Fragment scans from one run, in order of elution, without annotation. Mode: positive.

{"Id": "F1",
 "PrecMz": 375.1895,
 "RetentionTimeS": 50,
 "peaks": {"110.072": 10, "129.102": 16, "130.049": 12, "132.075": 12, "147.078": 10, "157.061": 16, "159.078": 12, "183.083": 11, "183.117": 8, "213.108": 9, "216.098": 14, "216.121": 10, "243.137": 11, "258.109": 11, "260.160": 9, "273.114": 10, "373.188": 11, "375.188": 100}}

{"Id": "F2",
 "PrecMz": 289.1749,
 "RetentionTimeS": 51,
 "peaks": {"98.060": 18, "100.077": 17, "101.058": 17, "110.072": 21, "120.080": 27, "130.064": 19, "132.101": 17, "136.077": 24, "143.115": 21, "158.093": 44, "176.070": 18, "178.094": 25, "189.121": 35, "200.069": 27, "214.088": 28, "225.098": 24, "269.163": 18, "289.176": 100}}

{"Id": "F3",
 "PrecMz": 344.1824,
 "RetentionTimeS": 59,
 "peaks": {"129.101": 43, "136.076": 69, "137.084": 48, "138.090": 43, "150.054": 49, "167.081": 100, "182.124": 44, "183.112": 99, "184.114": 42, "196.058": 40, "197.130": 41, "231.098": 87, "239.138": 46, "246.114": 58, "285.136": 69, "328.114": 41, "329.115": 45, "344.182": 40}}

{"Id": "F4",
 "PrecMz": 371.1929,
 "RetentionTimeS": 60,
 "peaks": {"110.070": 12, "120.081": 10, "129.101": 14, "130.050": 19, "130.088": 11, "146.092": 12, "147.076": 14, "166.083": 13, "177.103": 14, "180.065": 12, "199.174": 12, "200.101": 12, "242.115": 10, "251.106": 14, "268.128": 15, "353.156": 13, "369.164": 10, "371.191": 100}}

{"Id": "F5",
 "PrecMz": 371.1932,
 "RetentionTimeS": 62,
 "peaks": {"110.070": 14, "120.080": 12, "130.050": 16, "136.074": 9, "139.091": 9, "146.093": 10, "147.076": 11, "154.091": 8, "186.094": 11, "193.098": 8, "199.180": 9, "200.109": 9, "213.016": 9, "270.135": 8, "305.112": 9, "353.171": 9, "369.187": 8, "371.190": 100}}

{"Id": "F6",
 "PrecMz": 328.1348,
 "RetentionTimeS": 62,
 "peaks": {"110.061": 19, "110.069": 19, "110.073": 22, "116.072": 23, "120.081": 26, "129.103": 29, "154.097": 23, "155.082": 24, "159.086": 19, "182.094": 30, "200.986": 22, "210.113": 24, "217.117": 22, "228.081": 23, "229.162": 25, "235.085": 17, "268.118": 17, "328.134": 100}}

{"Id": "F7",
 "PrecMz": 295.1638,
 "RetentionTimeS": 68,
 "peaks": {"101.058": 26, "110.066": 30, "120.080": 100, "123.044": 22, "129.101": 50, "136.075": 36, "149.073": 22, "151.032": 45, "166.087": 45, "167.081": 31, "177.100": 24, "195.111": 22, "197.036": 72, "217.079": 21, "231.109": 22, "252.125": 22, "276.130": 26, "295.160": 50}}

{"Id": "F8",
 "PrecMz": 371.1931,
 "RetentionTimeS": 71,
 "peaks": {"112.075": 13, "129.103": 8, "130.051": 13, "136.075": 14, "147.077": 16, "151.044": 7, "158.075": 7, "185.166": 10, "187.110": 14, "188.071": 8, "199.180": 14, "223.157": 8, "227.095": 7, "255.107": 7, "261.147": 9, "268.132": 8, "353.182": 12, "371.192": 100}}

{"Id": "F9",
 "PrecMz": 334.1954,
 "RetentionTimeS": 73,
 "peaks": {"102.056": 35, "120.081": 33, "123.047": 26, "129.099": 30, "130.085": 100, "131.089": 27, "136.075": 51, "144.078": 28, "157.099": 44, "159.090": 76, "173.091": 41, "175.109": 33, "179.073": 27, "187.104": 29, "197.126": 30, "201.088": 33, "258.116": 29, "276.130": 30}}

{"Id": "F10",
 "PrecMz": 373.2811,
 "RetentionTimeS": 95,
 "peaks": {"129.104": 39, "130.048": 24, "130.064": 15, "156.074": 15, "173.124": 13, "182.055": 13, "183.093": 13, "187.108": 14, "197.168": 39, "198.160": 16, "199.179": 26, "206.093": 13, "218.102": 13, "261.149": 20, "271.132": 13, "284.140": 17, "357.140": 18, "371.193": 100}}

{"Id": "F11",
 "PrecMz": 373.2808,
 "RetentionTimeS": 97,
 "peaks": {"129.102": 38, "132.101": 11, "136.073": 11, "148.064": 13, "157.135": 14, "159.087": 13, "168.108": 11, "179.097": 13, "186.085": 11, "187.109": 34, "197.163": 18, "199.182": 14, "210.124": 12, "240.137": 15, "260.102": 13, "260.155": 14, "283.137": 11, "371.192": 100}}

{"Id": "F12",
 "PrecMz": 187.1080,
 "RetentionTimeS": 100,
 "peaks": {"95.051": 27, "103.019": 15, "107.075": 25, "109.088": 15, "113.962": 15, "114.969": 18, "118.067": 22, "123.068": 15, "128.048": 21, "128.963": 15, "129.106": 28, "135.944": 15, "144.046": 17, "144.082": 100, "145.087": 20, "146.060": 23, "152.145": 23, "169.099": 16}}

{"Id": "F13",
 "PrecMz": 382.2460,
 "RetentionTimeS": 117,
 "peaks": {"110.071": 90, "129.105": 24, "136.079": 52, "138.069": 24, "152.071": 21, "159.085": 22, "164.111": 20, "178.134": 74, "208.103": 22, "223.154": 100, "229.091": 24, "251.151": 39, "252.156": 23, "276.135": 19, "288.164": 20, "380.152": 30, "380.212": 23, "382.247": 26}}

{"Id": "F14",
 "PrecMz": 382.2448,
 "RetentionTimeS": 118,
 "peaks": {"110.071": 100, "111.046": 15, "120.080": 31, "127.094": 15, "129.102": 18, "136.075": 28, "137.075": 17, "138.069": 17, "162.096": 20, "172.083": 15, "178.134": 67, "179.139": 31, "206.108": 16, "217.094": 15, "223.157": 65, "251.153": 21, "262.116": 21, "279.155": 18}}

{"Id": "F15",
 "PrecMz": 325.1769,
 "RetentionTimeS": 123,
 "peaks": {"101.059": 12, "107.060": 10, "110.070": 8, "112.087": 8, "129.106": 12, "136.076": 11, "150.089": 8, "163.084": 13, "164.106": 13, "180.111": 8, "181.090": 10, "189.101": 18, "207.115": 100, "208.119": 13, "210.113": 17, "220.119": 11, "225.123": 19, "325.176": 45}}

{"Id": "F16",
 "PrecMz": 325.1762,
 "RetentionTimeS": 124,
 "peaks": {"107.060": 10, "155.126": 10, "157.096": 10, "160.067": 10, "162.063": 10, "162.096": 12, "189.100": 21, "190.109": 13, "197.123": 10, "201.055": 9, "207.113": 100, "207.146": 13, "208.114": 23, "210.113": 21, "225.018": 10, "225.122": 16, "278.150": 10, "325.178": 68}}

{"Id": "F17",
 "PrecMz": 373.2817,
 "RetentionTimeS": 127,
 "peaks": {"110.074": 16, "129.102": 100, "136.073": 20, "141.107": 13, "143.117": 13, "148.072": 17, "152.143": 14, "171.010": 13, "187.007": 13, "197.163": 40, "198.170": 16, "212.095": 14, "214.192": 24, "283.133": 14, "295.060": 12, "316.141": 14, "371.194": 23, "373.285": 25}}

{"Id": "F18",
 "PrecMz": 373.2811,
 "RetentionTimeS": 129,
 "peaks": {"101.062": 12, "120.082": 13, "129.102": 100, "132.102": 15, "136.077": 24, "148.057": 13, "155.081": 12, "156.079": 13, "156.099": 20, "170.083": 13, "195.068": 16, "197.165": 24, "199.179": 26, "242.185": 15, "254.104": 14, "258.142": 17, "371.192": 32, "373.279": 14}}

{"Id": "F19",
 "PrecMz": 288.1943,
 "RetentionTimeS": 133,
 "peaks": {"108.047": 67, "116.073": 27, "129.103": 100, "130.076": 30, "130.084": 25, "139.081": 31, "143.117": 54, "156.082": 29, "165.057": 37, "165.104": 27, "184.073": 32, "202.080": 27, "217.038": 26, "225.997": 26, "228.098": 30, "230.081": 95, "243.108": 27, "272.093": 44}}

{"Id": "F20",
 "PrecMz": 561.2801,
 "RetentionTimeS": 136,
 "peaks": {"112.086": 44, "120.082": 54, "129.069": 19, "158.092": 19, "166.080": 22, "175.121": 31, "187.068": 19, "189.087": 19, "190.098": 26, "194.078": 19, "199.176": 29, "203.102": 18, "217.088": 21, "229.157": 23, "300.158": 38, "305.164": 24, "315.151": 20, "561.279": 100}}

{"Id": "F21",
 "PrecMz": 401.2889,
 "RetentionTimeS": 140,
 "peaks": {"112.088": 40, "120.078": 21, "140.080": 23, "157.107": 27, "159.091": 22, "175.118": 25, "183.149": 36, "193.092": 20, "215.138": 19, "225.171": 60, "226.174": 24, "229.154": 22, "245.185": 21, "271.178": 36, "288.201": 52, "384.258": 29, "399.214": 91, "401.288": 100}}

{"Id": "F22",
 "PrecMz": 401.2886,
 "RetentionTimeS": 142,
 "peaks": {"112.089": 29, "136.075": 24, "140.078": 20, "157.107": 17, "183.149": 21, "183.172": 14, "187.107": 15, "225.172": 53, "226.172": 15, "229.153": 17, "245.184": 14, "270.191": 15, "271.178": 40, "288.204": 41, "299.157": 21, "384.260": 21, "399.212": 79, "401.290": 100}}

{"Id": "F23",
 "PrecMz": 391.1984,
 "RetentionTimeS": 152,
 "peaks": {"120.082": 78, "129.104": 52, "133.030": 37, "136.078": 100, "150.058": 38, "159.093": 41, "182.083": 36, "188.073": 38, "196.143": 59, "197.127": 75, "201.125": 45, "203.093": 34, "214.155": 35, "233.167": 49, "236.092": 34, "254.096": 46, "260.101": 41, "389.204": 35}}

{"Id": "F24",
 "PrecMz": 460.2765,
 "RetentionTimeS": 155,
 "peaks": {"129.104": 33, "136.077": 37, "141.100": 27, "148.061": 22, "156.078": 47, "157.135": 26, "159.113": 84, "161.093": 27, "185.132": 35, "185.158": 19, "186.132": 19, "187.109": 100, "188.110": 30, "201.125": 19, "227.104": 20, "244.131": 22, "245.086": 20, "300.190": 34}}

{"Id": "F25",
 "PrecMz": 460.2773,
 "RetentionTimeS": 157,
 "peaks": {"110.071": 25, "129.104": 15, "136.077": 27, "156.077": 16, "159.113": 100, "160.115": 20, "161.092": 18, "173.129": 15, "185.130": 29, "187.109": 55, "187.142": 27, "196.110": 15, "201.125": 20, "215.145": 31, "230.079": 23, "233.092": 20, "283.145": 16, "300.199": 28}}

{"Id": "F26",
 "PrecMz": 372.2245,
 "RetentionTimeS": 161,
 "peaks": {"110.072": 18, "112.088": 22, "115.088": 24, "120.082": 67, "129.066": 33, "129.103": 30, "130.050": 39, "147.076": 50, "175.121": 29, "185.105": 37, "197.128": 77, "211.155": 47, "215.140": 49, "228.183": 19, "239.151": 100, "255.147": 18, "256.177": 35, "274.190": 33}}

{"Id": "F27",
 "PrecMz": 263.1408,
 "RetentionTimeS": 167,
 "peaks": {"103.055": 20, "116.070": 18, "120.082": 100, "121.088": 25, "130.066": 13, "132.042": 10, "137.077": 10, "144.079": 13, "157.092": 9, "158.097": 17, "159.091": 9, "160.075": 13, "162.059": 13, "172.075": 9, "175.089": 13, "175.117": 9, "190.090": 10, "263.141": 15}}

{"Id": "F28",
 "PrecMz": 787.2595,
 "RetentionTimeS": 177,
 "peaks": {"136.061": 12, "184.109": 8, "187.111": 12, "203.112": 8, "286.146": 8, "289.140": 15, "348.071": 11, "445.222": 11, "485.280": 10, "577.269": 24, "578.272": 10, "639.224": 12, "640.230": 8, "657.233": 100, "658.233": 31, "659.242": 9, "785.418": 11, "787.258": 67}}

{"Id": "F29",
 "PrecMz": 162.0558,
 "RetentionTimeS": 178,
 "peaks": {"89.039": 5, "97.968": 5, "104.037": 3, "114.034": 4, "116.052": 100, "117.056": 15, "121.026": 3, "126.032": 4, "128.052": 4, "128.963": 3, "134.062": 7, "143.070": 4, "144.045": 90, "145.048": 14, "146.057": 5, "149.044": 4, "154.040": 6, "162.056": 77}}

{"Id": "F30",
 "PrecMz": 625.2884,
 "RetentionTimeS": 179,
 "peaks": {"129.102": 49, "136.077": 62, "159.079": 62, "198.086": 28, "201.122": 30, "215.142": 36, "251.145": 33, "258.128": 28, "260.089": 60, "285.114": 33, "295.168": 32, "331.124": 48, "416.215": 30, "426.201": 32, "458.236": 29, "540.016": 32, "622.033": 100, "623.034": 42}}

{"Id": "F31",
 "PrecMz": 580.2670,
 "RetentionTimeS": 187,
 "peaks": {"120.082": 100, "121.085": 10, "136.077": 6, "148.061": 12, "159.076": 10, "187.072": 24, "188.076": 5, "219.150": 21, "220.153": 5, "235.109": 6, "247.133": 30, "263.106": 6, "334.143": 47, "335.145": 10, "387.204": 6, "394.201": 5, "405.216": 5, "433.212": 5}}

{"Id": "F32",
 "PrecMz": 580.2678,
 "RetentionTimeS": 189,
 "peaks": {"120.082": 100, "121.084": 7, "136.076": 7, "141.066": 7, "148.060": 11, "159.078": 13, "187.071": 22, "187.108": 5, "188.077": 6, "219.149": 23, "235.108": 10, "247.133": 21, "263.107": 6, "288.132": 7, "334.142": 55, "335.144": 11, "344.169": 5, "405.214": 6}}

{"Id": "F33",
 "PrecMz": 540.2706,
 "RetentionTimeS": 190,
 "peaks": {"102.056": 26, "110.070": 27, "120.082": 100, "129.104": 37, "136.077": 54, "147.114": 30, "155.079": 31, "182.089": 24, "183.115": 60, "187.063": 41, "201.125": 42, "231.113": 30, "244.167": 47, "245.077": 27, "249.126": 27, "314.144": 28, "316.121": 28, "538.205": 27}}

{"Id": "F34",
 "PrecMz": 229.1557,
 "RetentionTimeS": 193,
 "peaks": {"127.056": 4, "154.066": 62, "155.067": 11, "158.097": 4, "179.060": 4, "180.068": 6, "181.077": 100, "182.080": 25, "199.088": 58, "200.090": 16, "209.073": 3}}

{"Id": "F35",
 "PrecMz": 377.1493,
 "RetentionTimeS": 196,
 "peaks": {"120.081": 3, "129.104": 3, "172.088": 15, "173.092": 3, "198.066": 7, "200.083": 5, "216.079": 12, "243.089": 100, "244.093": 12, "359.133": 4, "377.149": 24}}

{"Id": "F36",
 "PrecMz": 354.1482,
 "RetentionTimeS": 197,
 "peaks": {"98.097": 19, "120.081": 89, "122.059": 23, "130.067": 62, "134.061": 32, "136.076": 52, "150.057": 83, "152.071": 100, "159.093": 24, "163.087": 36, "181.169": 21, "207.078": 37, "225.090": 44, "249.106": 29, "263.118": 28, "275.119": 21, "280.120": 20, "281.131": 43}}

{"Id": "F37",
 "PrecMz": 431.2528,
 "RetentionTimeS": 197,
 "peaks": {"102.055": 62, "110.072": 52, "120.082": 57, "136.077": 55, "141.066": 63, "141.102": 66, "143.118": 100, "171.113": 100, "173.129": 93, "183.115": 94, "186.128": 49, "197.128": 51, "200.141": 53, "201.125": 93, "229.118": 74, "229.154": 79, "243.138": 66, "429.199": 64}}

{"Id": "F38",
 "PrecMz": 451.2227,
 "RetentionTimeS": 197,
 "peaks": {"118.089": 7, "120.082": 100, "121.088": 10, "129.103": 11, "136.077": 11, "141.067": 19, "143.120": 7, "159.077": 16, "187.072": 15, "188.072": 6, "199.104": 6, "219.148": 6, "235.112": 19, "236.109": 6, "245.090": 9, "265.154": 20, "449.203": 17, "451.217": 9}}

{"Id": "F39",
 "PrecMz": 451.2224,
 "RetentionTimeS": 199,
 "peaks": {"103.056": 5, "110.071": 4, "120.082": 100, "121.084": 12, "129.102": 4, "130.063": 5, "130.089": 6, "136.077": 8, "141.066": 13, "159.077": 13, "175.088": 5, "187.075": 12, "219.150": 7, "235.109": 17, "263.104": 8, "265.157": 15, "291.139": 5, "449.204": 7}}

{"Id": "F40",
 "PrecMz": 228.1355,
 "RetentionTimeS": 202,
 "peaks": {"127.054": 4, "145.064": 3, "153.057": 6, "154.066": 43, "155.066": 7, "179.061": 5, "180.068": 3, "181.077": 100, "182.081": 19, "199.087": 48, "200.091": 9, "209.073": 3}}

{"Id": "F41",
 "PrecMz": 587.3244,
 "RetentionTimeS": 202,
 "peaks": {"101.073": 13, "116.071": 15, "120.082": 38, "129.104": 8, "171.114": 8, "181.098": 13, "183.114": 11, "187.107": 10, "208.110": 10, "213.124": 100, "214.129": 20, "219.149": 29, "220.153": 8, "228.136": 13, "243.138": 8, "245.114": 12, "247.146": 10, "323.177": 11}}

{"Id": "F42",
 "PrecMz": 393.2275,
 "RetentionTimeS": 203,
 "peaks": {"119.050": 10, "120.081": 10, "128.109": 5, "129.104": 27, "136.076": 100, "137.078": 10, "175.120": 6, "183.114": 23, "195.114": 5, "226.155": 9, "229.155": 8, "235.145": 14, "237.136": 6, "273.124": 11, "277.121": 10, "319.692": 7, "322.190": 5, "391.190": 18}}

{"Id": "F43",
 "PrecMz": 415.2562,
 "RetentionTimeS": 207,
 "peaks": {"110.072": 16, "120.082": 13, "127.049": 18, "159.114": 50, "171.153": 14, "185.165": 100, "187.108": 22, "188.073": 13, "190.090": 28, "199.181": 32, "203.141": 33, "211.141": 16, "213.160": 55, "229.156": 27, "231.168": 15, "261.125": 31, "262.127": 15, "371.172": 14}}

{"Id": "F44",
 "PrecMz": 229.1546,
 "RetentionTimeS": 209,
 "peaks": {"105.071": 5, "127.055": 5, "128.049": 4, "130.075": 5, "131.086": 5, "133.102": 8, "145.064": 5, "149.097": 5, "153.059": 5, "154.065": 62, "155.065": 18, "156.066": 7, "179.062": 9, "181.077": 100, "182.079": 32, "199.088": 51, "199.124": 5, "200.091": 16}}

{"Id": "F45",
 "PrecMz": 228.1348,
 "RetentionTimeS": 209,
 "peaks": {"121.103": 5, "127.057": 3, "133.102": 4, "135.118": 4, "145.101": 4, "153.056": 5, "154.066": 43, "155.066": 7, "163.113": 3, "179.058": 4, "180.068": 5, "181.077": 100, "182.079": 15, "199.087": 48, "200.090": 11, "209.070": 4}}

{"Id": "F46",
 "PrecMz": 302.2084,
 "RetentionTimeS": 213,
 "peaks": {"110.070": 7, "120.082": 10, "129.102": 6, "131.087": 6, "132.084": 8, "132.101": 11, "143.118": 100, "144.121": 11, "152.065": 6, "160.076": 31, "162.056": 9, "163.058": 5, "165.097": 7, "170.057": 7, "171.115": 8, "176.073": 5, "222.083": 7, "245.186": 8}}

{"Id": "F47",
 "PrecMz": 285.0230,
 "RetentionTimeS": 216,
 "peaks": {"92.051": 22, "108.046": 100, "109.049": 9, "130.017": 15, "132.013": 4, "156.012": 100, "157.016": 7}}

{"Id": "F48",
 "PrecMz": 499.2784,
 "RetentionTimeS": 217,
 "peaks": {"102.059": 48, "111.046": 52, "133.087": 96, "136.076": 64, "155.072": 100, "156.073": 57, "157.136": 61, "166.057": 50, "167.082": 57, "169.099": 60, "203.106": 56, "215.142": 53, "257.130": 47, "258.108": 63, "297.185": 58, "481.201": 47, "496.238": 49, "497.238": 58}}

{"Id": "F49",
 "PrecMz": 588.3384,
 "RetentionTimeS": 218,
 "peaks": {"101.072": 39, "120.081": 53, "129.105": 58, "136.078": 49, "143.118": 43, "156.013": 77, "185.165": 50, "187.146": 74, "197.131": 44, "201.122": 52, "213.160": 51, "215.141": 100, "229.118": 44, "230.113": 55, "245.118": 54, "307.003": 52, "330.155": 46, "586.263": 42}}

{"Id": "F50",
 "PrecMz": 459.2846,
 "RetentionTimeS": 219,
 "peaks": {"120.082": 50, "129.104": 40, "136.077": 67, "143.119": 57, "173.130": 39, "183.111": 47, "185.095": 65, "185.170": 51, "196.059": 45, "199.181": 50, "201.124": 100, "213.085": 61, "215.141": 46, "229.121": 63, "231.115": 51, "231.166": 42, "442.195": 43, "457.236": 49}}

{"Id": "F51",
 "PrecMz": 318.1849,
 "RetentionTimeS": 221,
 "peaks": {"115.055": 5, "117.059": 5, "118.066": 4, "120.081": 4, "130.066": 23, "131.072": 4, "132.082": 48, "133.083": 6, "142.067": 14, "143.073": 6, "144.082": 36, "145.085": 4, "146.061": 11, "159.093": 100, "160.095": 13, "170.061": 22, "188.072": 21, "301.158": 7}}

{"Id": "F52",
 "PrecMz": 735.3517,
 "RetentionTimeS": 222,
 "peaks": {"172.074": 48, "200.140": 34, "228.137": 39, "229.097": 40, "286.119": 43, "378.111": 39, "406.105": 93, "423.131": 83, "440.158": 100, "441.164": 35, "457.185": 51, "508.227": 52, "525.252": 38, "536.224": 63, "553.245": 66, "570.267": 55, "733.399": 44, "735.350": 82}}

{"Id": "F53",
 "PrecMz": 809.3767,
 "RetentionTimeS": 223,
 "peaks": {"216.100": 25, "226.081": 18, "231.100": 31, "237.125": 26, "244.094": 100, "245.098": 18, "273.134": 25, "315.169": 14, "343.165": 69, "378.166": 13, "426.201": 15, "444.213": 27, "467.223": 14, "555.245": 29, "556.241": 17, "573.255": 26, "720.329": 18, "809.373": 18}}

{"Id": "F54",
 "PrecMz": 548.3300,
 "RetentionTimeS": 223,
 "peaks": {"120.084": 39, "136.079": 53, "141.068": 39, "143.119": 52, "148.061": 40, "159.093": 39, "173.092": 55, "180.103": 51, "188.072": 46, "199.180": 48, "201.124": 74, "205.097": 47, "215.142": 100, "227.174": 60, "231.106": 40, "235.113": 41, "306.143": 39, "403.100": 45}}

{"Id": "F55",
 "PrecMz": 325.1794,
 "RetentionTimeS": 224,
 "peaks": {"126.093": 4, "136.077": 57, "137.080": 4, "164.072": 100, "165.075": 13, "182.082": 16}}

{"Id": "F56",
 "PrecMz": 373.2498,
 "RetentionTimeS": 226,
 "peaks": {"120.081": 12, "129.104": 13, "132.104": 33, "136.041": 4, "143.120": 32, "157.066": 4, "157.135": 100, "158.138": 16, "171.114": 8, "181.064": 5, "185.132": 25, "189.125": 28, "209.109": 5, "217.084": 7, "229.157": 18, "255.119": 4, "302.211": 5, "312.197": 11}}

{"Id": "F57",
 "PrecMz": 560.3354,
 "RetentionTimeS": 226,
 "peaks": {"99.046": 40, "111.046": 27, "129.058": 17, "133.087": 100, "137.063": 16, "155.072": 66, "173.084": 34, "175.100": 16, "177.114": 29, "187.078": 18, "195.125": 17, "199.098": 15, "201.124": 19, "239.152": 17, "261.137": 16, "305.166": 28, "543.306": 62, "544.319": 20}}

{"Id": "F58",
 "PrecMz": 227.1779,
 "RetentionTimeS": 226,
 "peaks": {"105.069": 39, "121.064": 36, "121.103": 23, "126.058": 25, "133.082": 30, "134.103": 28, "135.121": 26, "137.074": 48, "139.082": 28, "145.098": 32, "147.093": 28, "152.096": 42, "166.089": 53, "167.092": 27, "181.077": 100, "182.081": 29, "199.090": 35, "225.123": 36}}

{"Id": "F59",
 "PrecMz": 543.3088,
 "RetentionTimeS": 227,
 "peaks": {"111.046": 55, "120.046": 36, "125.062": 32, "133.086": 100, "136.077": 62, "143.120": 36, "155.072": 80, "185.168": 55, "187.112": 68, "187.145": 33, "211.148": 34, "214.124": 43, "215.142": 64, "217.119": 41, "229.158": 71, "245.119": 43, "316.147": 36, "541.274": 67}}

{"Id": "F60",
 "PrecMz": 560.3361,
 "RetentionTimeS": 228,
 "peaks": {"133.088": 100, "136.078": 45, "143.119": 36, "155.073": 79, "177.113": 56, "185.095": 37, "185.167": 39, "201.125": 43, "213.161": 37, "215.138": 38, "229.156": 40, "231.102": 32, "287.147": 40, "300.107": 48, "300.161": 40, "315.131": 32, "543.309": 83, "557.247": 32}}

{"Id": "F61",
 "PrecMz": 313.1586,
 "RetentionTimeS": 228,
 "peaks": {"103.055": 20, "105.069": 4, "110.071": 4, "120.082": 100, "121.087": 11, "130.066": 4, "164.084": 3, "165.003": 4, "166.090": 6, "168.070": 4, "175.089": 5, "187.087": 4, "189.056": 4, "191.102": 3, "192.067": 4, "202.099": 4, "236.078": 6, "242.123": 4}}

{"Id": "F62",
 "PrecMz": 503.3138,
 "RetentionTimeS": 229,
 "peaks": {"102.059": 37, "120.081": 43, "129.103": 24, "133.088": 100, "136.078": 75, "143.120": 25, "159.093": 31, "173.131": 31, "177.114": 38, "180.105": 27, "185.096": 34, "197.131": 25, "211.148": 30, "229.156": 39, "240.134": 28, "243.135": 23, "263.142": 78, "290.172": 27}}

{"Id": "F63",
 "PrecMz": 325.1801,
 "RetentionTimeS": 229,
 "peaks": {"120.083": 6, "126.093": 23, "127.097": 3, "136.078": 100, "137.061": 17, "137.081": 6, "138.065": 4, "164.072": 83, "165.002": 5, "165.056": 16, "182.083": 29, "183.069": 4, "200.093": 4, "222.115": 3, "245.115": 3, "250.107": 3}}

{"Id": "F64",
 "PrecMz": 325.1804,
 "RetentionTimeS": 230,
 "peaks": {"108.084": 7, "120.083": 6, "122.061": 5, "124.075": 5, "126.093": 46, "136.077": 100, "137.062": 31, "140.076": 5, "162.097": 4, "164.073": 70, "165.056": 20, "166.062": 5, "182.083": 38, "183.087": 6, "200.097": 6, "222.116": 5, "274.108": 5, "308.153": 6}}

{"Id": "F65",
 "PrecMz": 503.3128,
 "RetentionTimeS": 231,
 "peaks": {"120.081": 90, "129.104": 42, "133.087": 43, "136.077": 46, "171.116": 38, "173.130": 48, "180.078": 40, "180.103": 40, "182.116": 45, "185.095": 38, "199.182": 49, "201.126": 48, "229.154": 63, "241.093": 37, "244.100": 38, "261.090": 37, "279.138": 100, "280.143": 42}}

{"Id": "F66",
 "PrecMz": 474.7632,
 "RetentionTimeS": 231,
 "peaks": {"120.082": 100, "121.084": 42, "130.066": 37, "132.103": 43, "137.082": 38, "143.119": 40, "157.141": 38, "180.103": 67, "182.124": 38, "183.117": 61, "185.166": 77, "187.145": 34, "197.132": 74, "213.124": 35, "215.141": 40, "242.147": 34, "243.139": 39, "244.101": 33}}

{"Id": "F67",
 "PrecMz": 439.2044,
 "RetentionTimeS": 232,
 "peaks": {"119.051": 8, "120.082": 17, "129.104": 9, "136.077": 100, "137.080": 12, "144.082": 7, "146.062": 10, "159.093": 19, "182.083": 7, "183.151": 6, "188.073": 71, "189.076": 5, "205.101": 10, "207.115": 36, "208.121": 6, "215.141": 7, "229.156": 19, "316.159": 14}}

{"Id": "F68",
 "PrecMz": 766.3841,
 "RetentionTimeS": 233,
 "peaks": {"120.084": 100, "155.074": 33, "187.109": 41, "188.104": 33, "205.101": 36, "215.143": 65, "221.132": 38, "230.114": 55, "233.162": 36, "243.136": 33, "244.133": 69, "260.169": 48, "262.120": 33, "283.136": 39, "343.163": 53, "488.215": 36, "507.230": 44, "766.381": 59}}

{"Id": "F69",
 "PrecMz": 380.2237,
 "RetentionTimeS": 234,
 "peaks": {"101.072": 12, "110.075": 3, "120.082": 24, "129.104": 3, "136.077": 5, "142.125": 14, "143.122": 9, "158.097": 5, "166.090": 8, "180.104": 5, "184.047": 3, "187.147": 100, "188.150": 9, "214.092": 4, "215.141": 4, "221.133": 7, "279.173": 4, "378.201": 3}}

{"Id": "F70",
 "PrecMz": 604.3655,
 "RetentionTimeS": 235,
 "peaks": {"99.046": 12, "111.047": 9, "120.083": 12, "125.061": 6, "130.053": 6, "133.089": 41, "147.079": 23, "155.073": 34, "173.083": 10, "177.115": 20, "227.107": 7, "233.168": 33, "244.133": 100, "245.134": 16, "261.164": 23, "343.204": 8, "587.337": 32, "588.344": 10}}

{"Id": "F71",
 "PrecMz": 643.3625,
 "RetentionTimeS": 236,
 "peaks": {"110.070": 1, "120.082": 2, "129.104": 2, "136.078": 2, "173.132": 1, "187.110": 2, "187.144": 1, "201.126": 1, "229.156": 1, "230.080": 2, "287.140": 2, "301.119": 1, "301.158": 1, "344.175": 2, "414.221": 1, "523.211": 1, "641.234": 2, "643.363": 100}}

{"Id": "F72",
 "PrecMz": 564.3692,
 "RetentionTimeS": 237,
 "peaks": {"120.083": 9, "131.073": 9, "133.088": 100, "134.090": 8, "136.078": 5, "159.093": 5, "175.097": 7, "177.114": 53, "178.117": 7, "180.103": 7, "201.128": 6, "219.127": 4, "221.143": 10, "265.169": 10, "309.195": 4, "503.318": 5, "547.343": 24, "548.344": 9}}

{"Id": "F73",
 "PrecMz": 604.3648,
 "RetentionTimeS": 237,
 "peaks": {"120.084": 15, "130.054": 9, "133.089": 11, "147.078": 21, "155.073": 10, "157.099": 6, "166.092": 9, "177.116": 13, "180.106": 7, "229.123": 6, "229.150": 6, "233.166": 29, "244.133": 100, "245.134": 13, "261.164": 23, "301.155": 6, "343.202": 9, "587.332": 8}}

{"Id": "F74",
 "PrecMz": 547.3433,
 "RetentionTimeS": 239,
 "peaks": {"120.083": 26, "129.104": 19, "133.065": 15, "133.088": 48, "136.079": 74, "143.123": 14, "157.136": 14, "171.116": 17, "173.131": 22, "177.112": 26, "180.104": 27, "183.149": 16, "197.136": 20, "215.143": 100, "216.144": 19, "219.116": 14, "229.157": 30, "378.211": 19}}

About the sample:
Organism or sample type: Homo sapiens
Acquired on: maXis
Study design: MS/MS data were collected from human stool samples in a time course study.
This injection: method: maXis instrument, MS/MS; material: stool
Data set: Human Stool Study from Human Stool
Keywords: Human, Time Course, Stool
